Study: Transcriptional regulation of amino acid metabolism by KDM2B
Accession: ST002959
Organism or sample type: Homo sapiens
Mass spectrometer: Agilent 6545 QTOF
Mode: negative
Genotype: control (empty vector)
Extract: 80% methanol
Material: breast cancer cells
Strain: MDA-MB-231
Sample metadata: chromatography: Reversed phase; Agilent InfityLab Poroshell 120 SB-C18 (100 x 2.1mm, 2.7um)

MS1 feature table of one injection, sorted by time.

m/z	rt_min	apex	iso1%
233.1546	0.09	5.3e4	19
192.9279	0.23	4.5e4	-
162.9851	0.25	5.2e4	-
193.0154	0.33	4.2e4	-
163.0047	0.46	4.5e4	-
164.9263	0.46	7.1e4	-
135.0287	0.58	2.5e5	-
151.0601	0.58	4.0e4	-
192.9279	0.60	5.3e4	-
162.9852	0.62	5.2e4	-
409.2665	0.93	7.2e4	21
178.9768	0.94	2.6e5	-
644.2754	0.94	2.0e5	22
352.2093	0.94	1.7e5	18
206.9720	0.94	1.5e5	-
174.0445	0.94	8.0e4	-
342.1795	0.94	5.2e4	15
222.9839	0.94	4.9e4	-
221.9020	0.94	4.2e4	-
626.2653	0.95	9.0e4	27
166.9232	0.96	1.1e5	-
140.9168	0.96	6.9e4	-
164.9260	0.97	2.8e5	-
138.9197	0.97	7.0e4	-
163.0409	0.97	5.5e4	-
210.9491	0.97	4.3e4	-
278.9072	0.98	2.0e5	13
234.9769	0.98	1.4e5	-
249.0101	0.98	1.0e5	9
186.9725	0.98	7.5e4	-
217.8649	0.98	5.8e4	-
216.9832	0.98	5.7e4	-
306.9087	0.98	5.7e4	-
197.9014	0.98	5.6e4	-
348.9579	0.98	5.5e4	-
259.0477	0.98	4.3e4	-
379.9089	0.98	4.1e4	-
204.9659	1.00	3.2e5	-
516.8975	1.00	3.1e5	41
168.8352	1.00	2.7e5	-
500.9202	1.00	2.7e5	-
102.9873	1.00	2.5e5	-
244.9632	1.00	2.2e5	-
302.9691	1.00	1.9e5	25
418.8944	1.00	1.7e5	25
502.9172	1.00	1.7e5	44
501.9213	1.00	1.7e5	-
312.9032	1.00	1.6e5	-
146.9601	1.00	1.5e5	-
304.9141	1.00	1.5e5	-
376.9100	1.00	1.2e5	-
276.9537	1.00	1.2e5	-
314.8997	1.00	1.1e5	30
154.9316	1.00	1.1e5	-
474.9221	1.00	1.1e5	35
532.8753	1.00	1.0e5	-
318.9464	1.00	9.6e4	16
392.8877	1.00	8.7e4	-
473.9251	1.00	8.4e4	-
322.9411	1.00	7.7e4	-
246.9611	1.00	6.8e4	-
152.9430	1.00	6.2e4	-
428.8801	1.00	6.0e4	-
122.9507	1.00	5.9e4	-
377.9115	1.00	5.7e4	-
292.9294	1.00	5.4e4	-
284.9080	1.00	4.7e4	-
586.9054	1.00	4.6e4	-
394.8842	1.00	4.5e4	-
328.8801	1.00	4.4e4	-
252.9008	1.00	4.1e4	-
358.9436	1.00	3.7e4	-
198.9219	1.01	1.5e5	-
200.9186	1.01	8.4e4	-
134.8737	1.01	7.8e4	-
245.9642	1.01	7.6e4	-
202.9176	1.01	5.3e4	-
455.9277	1.02	8.8e4	-
392.9518	1.04	2.3e5	-
374.9071	1.04	2.2e5	-
744.8591	1.04	1.1e5	-
394.8906	1.04	1.1e5	-
101.0229	1.04	1.1e5	-
129.9745	1.04	7.5e4	-
951.8319	1.05	3.8e5	-
687.8702	1.05	3.4e5	-
789.8517	1.05	3.3e5	-
786.8416	1.05	3.1e5	-
650.8673	1.05	3.0e5	35
714.3755	1.05	2.6e5	-
611.8936	1.05	2.4e5	-
850.3528	1.05	2.4e5	-
653.8762	1.05	2.2e5	-
636.8898	1.05	2.1e5	64
891.8311	1.05	2.1e5	-
578.8694	1.05	1.6e5	-
1042.8156	1.05	1.5e5	-
646.3903	1.05	1.4e5	-
646.8580	1.05	1.1e5	-
824.3468	1.05	1.1e5	-
